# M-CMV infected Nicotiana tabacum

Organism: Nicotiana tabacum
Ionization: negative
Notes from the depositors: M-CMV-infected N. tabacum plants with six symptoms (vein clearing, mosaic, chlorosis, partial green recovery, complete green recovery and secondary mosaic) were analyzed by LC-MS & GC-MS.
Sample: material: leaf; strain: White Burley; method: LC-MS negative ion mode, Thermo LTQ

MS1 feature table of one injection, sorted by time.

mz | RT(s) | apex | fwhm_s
968.8 | 266 | 7.7e2 | 3
567.2 | 266 | 6.5e2 | 8
232.1 | 266 | 1.9e3 | 27
301.2 | 266 | 1.1e3 | 3
591.2 | 266 | 1.1e3 | 4
465.3 | 266 | 8.5e2 | 5
607.1 | 266 | 6.8e2 | 4
240.1 | 266 | 5.8e2 | 17
414.2 | 266 | 5.7e2 | 6
568.4 | 267 | 2.9e3 | 2
437.1 | 267 | 2.3e3 | 2
362.3 | 267 | 2.0e3 | 3
524.9 | 267 | 1.8e3 | 3
707.2 | 267 | 1.6e3 | 2
451.3 | 267 | 1.4e3 | 2
391.3 | 267 | 1.0e3 | 3
475.3 | 267 | 6.3e2 | 10
389.2 | 267 | 1.8e3 | 4
160.2 | 267 | 1.4e3 | 13
375.3 | 267 | 1.2e3 | 3
96.1 | 267 | 1.1e3 | 9
350.8 | 267 | 9.5e2 | 6
377.3 | 267 | 7.5e2 | 3
647.3 | 267 | 7.1e2 | 4
572.5 | 267 | 5.8e2 | 9
280.6 | 268 | 1.1e3 | 5
459.3 | 268 | 5.9e2 | 12
146.0 | 268 | 4.5e3 | 53
395.3 | 268 | 3.7e3 | 2
111.1 | 268 | 1.4e3 | 2
265.0 | 268 | 1.2e3 | 6
433.3 | 268 | 9.4e2 | 6
383.3 | 268 | 8.1e2 | 3
440.4 | 268 | 7.0e2 | 5
493.3 | 269 | 1.4e3 | 2
589.2 | 269 | 1.3e3 | 7
273.0 | 269 | 1.1e3 | 5
267.1 | 269 | 1.1e3 | 8
415.2 | 269 | 8.5e2 | 5
565.4 | 269 | 8.1e2 | 7
